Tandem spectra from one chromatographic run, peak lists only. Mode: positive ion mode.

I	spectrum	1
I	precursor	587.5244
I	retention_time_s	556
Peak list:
• 584.873 — 100
• 265.150 — 92
• 217.100 — 84
• 227.075 — 83
• 293.988 — 78
• 342.081 — 77
• 425.046 — 77
• 269.016 — 75
• 529.534 — 75
• 585.865 — 73
• 196.960 — 72
• 304.903 — 72
• 87.878 — 69
• 480.193 — 67

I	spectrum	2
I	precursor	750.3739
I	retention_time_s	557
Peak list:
• 709.389 — 100
• 711.381 — 100
• 710.382 — 73
• 712.386 — 28
• 693.335 — 26
• 186.996 — 21
• 410.911 — 17
• 587.522 — 16
• 227.227 — 13
• 476.409 — 13
• 709.683 — 13
• 500.986 — 12
• 244.962 — 12
• 269.004 — 12

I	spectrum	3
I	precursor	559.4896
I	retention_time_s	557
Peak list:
• 228.987 — 100
• 268.998 — 80
• 262.962 — 71
• 230.132 — 59
• 518.345 — 59
• 371.173 — 57
• 184.896 — 56
• 250.880 — 55
• 355.049 — 55
• 358.056 — 55
• 425.386 — 54
• 439.883 — 54
• 186.799 — 52
• 203.142 — 52

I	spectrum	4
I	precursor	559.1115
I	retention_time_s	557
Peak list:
• 228.982 — 100
• 355.073 — 50
• 356.069 — 44
• 557.428 — 38
• 184.891 — 37
• 376.106 — 37
• 286.001 — 36
• 417.101 — 35
• 149.059 — 34
• 266.902 — 34
• 466.401 — 34
• 515.790 — 33
• 518.358 — 33
• 225.052 — 32

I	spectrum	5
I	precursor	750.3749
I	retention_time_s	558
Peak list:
• 711.381 — 100
• 709.390 — 88
• 710.377 — 49
• 712.374 — 29
• 198.943 — 15
• 748.574 — 15
• 187.008 — 14
• 252.959 — 14
• 693.344 — 14
• 710.437 — 14
• 315.783 — 13
• 322.947 — 13
• 605.109 — 12
• 285.052 — 12

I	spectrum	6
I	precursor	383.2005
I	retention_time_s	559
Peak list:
• 301.212 — 100
• 302.219 — 33
• 342.099 — 12
• 255.049 — 11
• 275.765 — 11
• 191.104 — 11
• 258.187 — 10
• 341.158 — 10
• 237.011 — 10
• 257.052 — 10
• 256.033 — 10
• 177.092 — 9
• 319.248 — 9
• 227.020 — 8

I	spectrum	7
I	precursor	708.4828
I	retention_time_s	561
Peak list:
• 495.266 — 100
• 551.330 — 99
• 607.392 — 73
• 663.452 — 54
• 608.396 — 40
• 496.273 — 39
• 664.453 — 37
• 552.328 — 34
• 552.340 — 24
• 665.442 — 22
• 609.410 — 20
• 665.487 — 19
• 383.140 — 12
• 497.279 — 12

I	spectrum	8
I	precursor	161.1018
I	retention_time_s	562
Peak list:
• 132.070 — 100
• 145.077 — 50
• 161.106 — 27
• 131.056 — 25
• 119.061 — 19
• 145.101 — 14
• 147.099 — 13
• 110.976 — 11
• 133.072 — 11
• 149.110 — 10
• 123.995 — 9
• 147.075 — 9
• 146.084 — 9

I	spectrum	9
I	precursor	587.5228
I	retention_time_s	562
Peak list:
• 478.164 — 100
• 247.002 — 90
• 282.292 — 87
• 507.371 — 85
• 518.350 — 84
• 226.880 — 77
• 120.974 — 75
• 177.018 — 74
• 271.977 — 74
• 544.933 — 74
• 545.378 — 70
• 185.895 — 69
• 186.996 — 69
• 300.871 — 69

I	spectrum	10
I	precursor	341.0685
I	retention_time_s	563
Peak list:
• 227.027 — 100
• 229.024 — 46
• 213.011 — 33
• 215.016 — 33
• 237.027 — 31
• 223.010 — 25
• 175.035 — 21
• 238.061 — 21
• 239.021 — 19
• 225.004 — 17
• 131.096 — 15
• 163.151 — 12
• 238.031 — 12
• 132.986 — 12

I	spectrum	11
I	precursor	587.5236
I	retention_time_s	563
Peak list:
• 184.895 — 100
• 503.387 — 66
• 244.959 — 52
• 262.869 — 51
• 335.052 — 51
• 211.994 — 50
• 371.152 — 49
• 266.898 — 48
• 387.969 — 48
• 294.329 — 47
• 466.884 — 47
• 197.977 — 46
• 300.871 — 46
• 437.264 — 45

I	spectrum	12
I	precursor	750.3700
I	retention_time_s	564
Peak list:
• 709.384 — 100
• 710.391 — 95
• 711.386 — 51
• 712.385 — 29
• 462.681 — 12
• 187.003 — 11
• 163.021 — 11
• 279.276 — 11
• 269.050 — 10
• 371.150 — 10
• 713.373 — 10
• 104.994 — 9
• 227.218 — 9
• 184.895 — 8

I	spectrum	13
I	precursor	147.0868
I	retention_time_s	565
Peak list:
• 132.069 — 100
• 131.060 — 49
• 119.059 — 10
• 133.074 — 6

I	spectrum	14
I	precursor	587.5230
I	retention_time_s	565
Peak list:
• 533.021 — 100
• 344.870 — 88
• 228.989 — 83
• 425.230 — 83
• 259.049 — 82
• 105.999 — 77
• 184.895 — 77
• 445.309 — 75
• 585.408 — 74
• 585.525 — 74
• 584.421 — 72
• 205.056 — 69
• 294.022 — 66
• 231.180 — 65

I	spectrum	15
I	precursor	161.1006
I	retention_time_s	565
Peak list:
• 132.069 — 100
• 131.057 — 28
• 146.082 — 26
• 52.004 — 15
• 133.074 — 13
• 132.047 — 12
• 135.111 — 12
• 119.061 — 11
• 115.995 — 11
• 145.075 — 11
• 134.073 — 7

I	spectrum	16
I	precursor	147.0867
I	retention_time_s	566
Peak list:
• 132.069 — 100
• 131.061 — 42
• 119.060 — 12
• 133.072 — 10

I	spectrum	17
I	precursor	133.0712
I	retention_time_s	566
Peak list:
• 131.057 — 100
• 92.050 — 98
• 93.052 — 91
• 118.053 — 80
• 120.085 — 71
• 131.080 — 60
• 118.136 — 55

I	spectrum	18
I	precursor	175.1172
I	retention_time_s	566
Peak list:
• 132.069 — 100
• 131.062 — 36
• 145.077 — 34
• 146.084 — 13
• 133.078 — 11
• 159.094 — 7
• 50.911 — 5
• 134.080 — 5
• 81.053 — 5
• 104.054 — 5
• 93.059 — 4
• 86.039 — 4
• 98.078 — 4
• 106.995 — 4

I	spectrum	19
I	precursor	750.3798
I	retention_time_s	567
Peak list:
• 709.383 — 100
• 711.379 — 73
• 710.394 — 56
• 712.393 — 29
• 693.380 — 12
• 624.100 — 8
• 167.979 — 8
• 268.994 — 8
• 669.493 — 8
• 711.798 — 7
• 591.264 — 7
• 638.082 — 7
• 366.954 — 7
• 654.314 — 7

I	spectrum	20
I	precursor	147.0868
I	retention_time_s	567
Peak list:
• 132.069 — 100
• 131.062 — 49
• 119.060 — 8
• 133.073 — 5

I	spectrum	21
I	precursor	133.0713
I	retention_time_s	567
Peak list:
• 131.063 — 100
• 92.050 — 67
• 119.061 — 54
• 118.053 — 46
• 117.056 — 41
• 73.001 — 38
• 93.055 — 38
• 72.012 — 27

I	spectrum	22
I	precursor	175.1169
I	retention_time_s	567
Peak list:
• 132.069 — 100
• 131.061 — 35
• 145.075 — 28
• 133.074 — 12
• 146.083 — 8
• 160.104 — 8
• 159.096 — 6

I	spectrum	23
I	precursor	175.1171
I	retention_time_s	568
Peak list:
• 132.068 — 100
• 131.061 — 15
• 133.072 — 14
• 145.077 — 11
• 119.063 — 8
• 146.077 — 5

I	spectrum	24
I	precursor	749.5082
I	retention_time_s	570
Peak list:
• 709.377 — 100
• 710.387 — 75
• 711.389 — 63
• 712.402 — 20
• 693.362 — 14
• 710.031 — 11
• 294.970 — 10
• 614.828 — 10
• 211.097 — 9
• 689.218 — 9
• 709.769 — 9
• 68.917 — 8
• 487.154 — 8
• 189.151 — 8

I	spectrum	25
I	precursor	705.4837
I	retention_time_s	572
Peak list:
• 551.335 — 100
• 607.384 — 74
• 663.460 — 73
• 495.268 — 61
• 664.456 — 32
• 552.336 — 27
• 496.265 — 22
• 608.403 — 18
• 439.200 — 15
• 497.269 — 12
• 168.005 — 10
• 174.214 — 10
• 293.983 — 9
• 702.472 — 9

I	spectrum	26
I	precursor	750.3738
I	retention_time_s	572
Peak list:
• 709.382 — 100
• 711.385 — 74
• 710.381 — 55
• 712.373 — 28
• 713.372 — 11
• 281.174 — 8
• 573.826 — 8
• 147.094 — 7
• 707.212 — 7
• 467.423 — 6
• 315.981 — 6
• 461.338 — 6
• 508.221 — 6
• 568.915 — 6

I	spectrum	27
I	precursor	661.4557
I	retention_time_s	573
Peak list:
• 495.283 — 100
• 551.327 — 79
• 607.401 — 74
• 439.209 — 71
• 608.398 — 68
• 186.994 — 60
• 249.009 — 56
• 390.896 — 54
• 413.280 — 54
• 229.017 — 52
• 123.991 — 51
• 205.051 — 51
• 380.946 — 51
• 382.309 — 50

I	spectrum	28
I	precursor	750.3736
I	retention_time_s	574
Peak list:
• 709.380 — 100
• 711.381 — 68
• 710.386 — 55
• 712.384 — 25
• 712.480 — 11
• 710.652 — 10
• 408.877 — 8
• 650.194 — 8
• 713.401 — 7
• 383.956 — 7
• 428.291 — 7
• 702.907 — 7
• 713.538 — 7
• 301.181 — 7

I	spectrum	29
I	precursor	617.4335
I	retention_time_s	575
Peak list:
• 615.581 — 100
• 371.165 — 19
• 269.004 — 15
• 332.886 — 12
• 540.017 — 12
• 615.706 — 11
• 547.321 — 10
• 287.181 — 10
• 133.080 — 10
• 226.970 — 9
• 186.997 — 9
• 226.871 — 9
• 224.895 — 9
• 268.919 — 9

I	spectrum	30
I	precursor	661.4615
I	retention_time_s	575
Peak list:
• 495.276 — 100
• 551.332 — 73
• 228.984 — 62
• 285.808 — 37
• 381.288 — 37
• 552.325 — 36
• 497.269 — 35
• 439.258 — 34
• 620.419 — 33
• 268.998 — 33
• 184.898 — 31
• 371.148 — 30
• 496.246 — 30
• 472.178 — 29

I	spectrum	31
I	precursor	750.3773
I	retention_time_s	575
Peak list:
• 709.380 — 100
• 711.383 — 62
• 710.379 — 41
• 712.388 — 25
• 228.984 — 17
• 209.140 — 11
• 320.301 — 10
• 680.497 — 10
• 259.956 — 10
• 725.841 — 10
• 184.887 — 10
• 285.831 — 9
• 608.892 — 9
• 317.216 — 9

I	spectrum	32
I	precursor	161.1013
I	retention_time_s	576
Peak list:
• 132.070 — 100
• 131.061 — 46
• 145.074 — 41
• 146.081 — 35
• 133.067 — 25
• 119.061 — 19
• 120.076 — 14
• 159.114 — 14
• 145.111 — 13
• 106.073 — 12
• 147.108 — 11
• 117.060 — 10
• 139.086 — 10
• 68.945 — 9

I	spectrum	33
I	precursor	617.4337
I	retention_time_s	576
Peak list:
• 615.577 — 100
• 371.154 — 19
• 415.961 — 14
• 105.006 — 12
• 372.192 — 12
• 465.075 — 10
• 128.958 — 10
• 164.924 — 10
• 247.058 — 10
• 286.844 — 10
• 371.271 — 10
• 575.099 — 10
• 615.382 — 10
• 230.003 — 9

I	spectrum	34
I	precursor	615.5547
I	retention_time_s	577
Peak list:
• 269.018 — 100
• 429.827 — 60
• 182.986 — 57
• 528.020 — 55
• 266.879 — 51
• 450.988 — 45
• 291.253 — 44
• 349.885 — 43
• 468.176 — 43
• 185.887 — 42
• 266.900 — 41
• 283.289 — 41
• 242.899 — 40
• 284.042 — 40

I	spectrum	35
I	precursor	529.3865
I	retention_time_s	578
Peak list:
• 186.998 — 100
• 162.129 — 36
• 494.809 — 32
• 367.197 — 30
• 286.292 — 28
• 458.852 — 28
• 164.924 — 27
• 426.996 — 26
• 429.288 — 26
• 440.814 — 26
• 208.965 — 25
• 235.225 — 25
• 453.322 — 25
• 328.885 — 25

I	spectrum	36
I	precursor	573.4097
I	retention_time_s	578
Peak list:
• 571.319 — 100
• 184.883 — 73
• 268.996 — 64
• 292.211 — 59
• 244.954 — 58
• 219.159 — 55
• 255.013 — 55
• 413.199 — 54
• 104.988 — 53
• 147.087 — 53
• 182.900 — 53
• 187.007 — 53
• 532.260 — 53
• 348.789 — 52

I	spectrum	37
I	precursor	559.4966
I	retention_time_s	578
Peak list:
• 228.979 — 100
• 475.741 — 55
• 358.892 — 54
• 184.893 — 49
• 389.989 — 47
• 187.007 — 46
• 397.343 — 46
• 404.954 — 45
• 129.983 — 44
• 474.380 — 43
• 141.110 — 42
• 513.120 — 42
• 104.997 — 41
• 190.047 — 41

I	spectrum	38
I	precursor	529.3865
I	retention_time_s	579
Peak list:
• 184.894 — 100
• 104.998 — 75
• 268.998 — 58
• 526.536 — 48
• 425.075 — 45
• 527.161 — 45
• 527.380 — 42
• 184.987 — 42
• 185.900 — 42
• 187.002 — 42
• 458.439 — 42
• 293.899 — 41
• 336.871 — 41
• 380.202 — 41

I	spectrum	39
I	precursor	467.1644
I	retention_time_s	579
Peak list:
• 385.182 — 100
• 386.189 — 31
• 184.896 — 21
• 242.849 — 15
• 387.196 — 14
• 311.315 — 10
• 175.026 — 9
• 80.982 — 9
• 202.923 — 9
• 329.026 — 9
• 220.004 — 8
• 447.225 — 8
• 464.320 — 8
• 221.076 — 8

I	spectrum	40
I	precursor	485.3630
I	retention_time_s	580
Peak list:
• 187.016 — 100
• 107.974 — 98
• 182.091 — 95
• 119.058 — 90
• 345.909 — 87
• 284.810 — 82
• 301.067 — 80
• 343.004 — 77
• 402.377 — 75
• 471.353 — 75
• 346.827 — 74
• 318.194 — 72
• 481.278 — 72
• 328.802 — 70

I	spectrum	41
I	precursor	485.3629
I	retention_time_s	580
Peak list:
• 186.994 — 100
• 129.992 — 48
• 174.810 — 38
• 323.153 — 35
• 443.373 — 35
• 138.137 — 34
• 243.054 — 34
• 104.992 — 34
• 194.800 — 34
• 346.805 — 34
• 469.313 — 34
• 260.171 — 33
• 294.896 — 33
• 342.913 — 33

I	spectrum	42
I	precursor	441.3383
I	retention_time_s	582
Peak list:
• 439.250 — 100
• 399.193 — 76
• 385.178 — 70
• 358.148 — 64
• 224.887 — 62
• 167.027 — 60
• 184.885 — 56
• 416.326 — 52
• 104.987 — 51
• 299.176 — 51
• 340.138 — 50
• 194.978 — 49
• 228.197 — 49
• 386.185 — 49

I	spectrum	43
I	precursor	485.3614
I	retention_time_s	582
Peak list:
• 155.000 — 100
• 483.327 — 100
• 268.998 — 75
• 279.729 — 69
• 282.115 — 68
• 187.000 — 66
• 104.997 — 65
• 184.890 — 65
• 228.194 — 65
• 251.971 — 63
• 399.213 — 62
• 292.024 — 59
• 483.489 — 59
• 129.990 — 57

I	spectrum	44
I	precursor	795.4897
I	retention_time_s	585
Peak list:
• 133.076 — 100
• 130.160 — 31
• 176.122 — 20
• 633.900 — 20
• 268.997 — 19
• 756.520 — 19
• 793.448 — 19
• 266.898 — 18
• 147.092 — 17
• 208.873 — 17
• 236.979 — 17
• 184.898 — 16
• 228.976 — 16
• 212.229 — 15

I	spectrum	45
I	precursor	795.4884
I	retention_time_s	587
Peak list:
• 133.079 — 100
• 635.167 — 26
• 634.150 — 26
• 635.131 — 25
• 633.150 — 22
• 134.078 — 20
• 149.006 — 15
• 136.115 — 14
• 632.124 — 14
• 444.006 — 13
• 76.078 — 13
• 135.074 — 13
• 793.585 — 13
• 387.781 — 13

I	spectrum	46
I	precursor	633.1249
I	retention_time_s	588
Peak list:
• 385.182 — 100
• 355.068 — 41
• 631.442 — 37
• 467.178 — 34
• 467.184 — 34
• 146.028 — 32
• 269.020 — 30
• 278.038 — 30
• 343.024 — 29
• 310.862 — 29
• 403.179 — 29
• 161.105 — 28
• 631.452 — 28
• 385.219 — 27

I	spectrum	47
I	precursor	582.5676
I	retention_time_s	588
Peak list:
• 282.282 — 100
• 299.311 — 56
• 281.299 — 53
• 537.534 — 44
• 538.534 — 31
• 283.288 — 17
• 300.313 — 14
• 281.339 — 8
• 467.204 — 8
• 230.975 — 8
• 299.362 — 7
• 394.834 — 7
• 427.000 — 7
• 203.008 — 7

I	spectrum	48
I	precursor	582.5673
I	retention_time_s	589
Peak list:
• 282.280 — 100
• 299.309 — 48
• 537.541 — 27
• 281.298 — 26
• 283.282 — 23
• 538.539 — 11
• 184.897 — 11
• 519.431 — 7
• 453.842 — 7
• 379.170 — 7
• 580.427 — 6
• 228.973 — 6
• 281.347 — 6
• 535.500 — 6

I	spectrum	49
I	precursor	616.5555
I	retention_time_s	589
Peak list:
• 559.524 — 100
• 497.341 — 65
• 299.230 — 63
• 601.376 — 59
• 560.555 — 58
• 463.330 — 57
• 290.841 — 55
• 428.751 — 55
• 606.988 — 54
• 614.478 — 54
• 227.200 — 52
• 367.208 — 52
• 414.885 — 52
• 202.979 — 51

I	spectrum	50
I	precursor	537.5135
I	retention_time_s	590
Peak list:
• 282.282 — 100
• 187.000 — 38
• 371.161 — 37
• 299.308 — 36
• 254.261 — 28
• 283.288 — 28
• 129.987 — 27
• 184.898 — 26
• 281.295 — 26
• 185.889 — 19
• 497.272 — 19
• 494.268 — 16
• 506.242 — 16
• 164.918 — 16

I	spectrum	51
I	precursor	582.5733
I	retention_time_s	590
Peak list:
• 282.281 — 100
• 299.307 — 44
• 283.283 — 42
• 281.297 — 37
• 300.307 — 30
• 537.535 — 23
• 538.538 — 20
• 254.242 — 11
• 212.002 — 7
• 184.890 — 7
• 561.074 — 7
• 129.996 — 7
• 148.000 — 7
• 221.008 — 7

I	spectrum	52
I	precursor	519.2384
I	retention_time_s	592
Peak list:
• 517.366 — 100
• 419.252 — 54
• 437.226 — 31
• 358.180 — 30
• 174.132 — 28
• 175.128 — 27
• 363.154 — 26
• 329.267 — 25
• 480.013 — 24
• 312.192 — 23
• 517.435 — 23
• 475.293 — 23
• 516.372 — 23
• 517.213 — 23

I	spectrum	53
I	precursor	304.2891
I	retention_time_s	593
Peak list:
• 212.239 — 100
• 113.064 — 24
• 198.209 — 13
• 91.056 — 13
• 72.066 — 12
• 154.807 — 11
• 184.888 — 10
• 243.197 — 10
• 214.238 — 10
• 71.008 — 9
• 140.977 — 9
• 194.997 — 9
• 213.243 — 9
• 229.158 — 9

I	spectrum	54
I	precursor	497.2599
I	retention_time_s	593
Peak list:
• 441.221 — 100
• 442.219 — 58
• 296.211 — 54
• 201.100 — 52
• 233.095 — 52
• 252.156 — 49
• 443.213 — 46
• 133.084 — 46
• 291.107 — 44
• 414.311 — 43
• 271.934 — 41
• 416.459 — 41
• 402.700 — 40
• 385.173 — 39

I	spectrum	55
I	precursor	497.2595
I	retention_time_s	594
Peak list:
• 441.220 — 100
• 442.214 — 74
• 385.159 — 55
• 291.128 — 54
• 348.979 — 39
• 461.296 — 37
• 153.004 — 36
• 495.424 — 36
• 235.043 — 35
• 494.585 — 34
• 255.067 — 32
• 147.097 — 31
• 419.204 — 31
• 177.034 — 30

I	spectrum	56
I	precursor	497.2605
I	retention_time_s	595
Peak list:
• 441.216 — 100
• 442.221 — 22
• 370.417 — 16
• 385.157 — 15
• 140.966 — 14
• 175.132 — 14
• 357.143 — 13
• 255.068 — 12
• 495.582 — 12
• 173.014 — 12
• 441.295 — 11
• 157.828 — 11
• 388.248 — 11
• 414.317 — 11

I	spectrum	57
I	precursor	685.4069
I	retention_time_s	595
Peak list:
• 519.262 — 100
• 520.265 — 32
• 521.267 — 14
• 683.273 — 10
• 147.093 — 5
• 161.136 — 5
• 601.290 — 5
• 176.122 — 4

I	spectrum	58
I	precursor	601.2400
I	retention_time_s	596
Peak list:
• 519.263 — 100
• 520.267 — 34
• 521.270 — 10

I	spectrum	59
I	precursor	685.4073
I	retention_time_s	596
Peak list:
• 519.266 — 100
• 520.263 — 39
• 683.434 — 12
• 683.258 — 9
• 521.286 — 8
• 441.215 — 7
• 519.034 — 6
• 495.818 — 5
• 629.512 — 5
• 601.252 — 5
• 300.089 — 5
• 541.156 — 5
• 353.047 — 4
• 396.654 — 4

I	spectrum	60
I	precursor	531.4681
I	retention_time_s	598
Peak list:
• 371.166 — 100
• 529.309 — 69
• 529.399 — 53
• 403.911 — 51
• 265.150 — 46
• 367.207 — 43
• 305.820 — 42
• 104.993 — 40
• 120.989 — 40
• 175.129 — 40
• 189.018 — 38
• 308.895 — 37
• 347.776 — 37
• 370.356 — 37

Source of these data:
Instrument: impact
Method: injection 10 uL
Material: sea spray aerosol
Extract: aerosol headspace collection
Dataset: CAICE CARB C18 Aerosol Headspace Samples Maxis Impact LCMS Runs
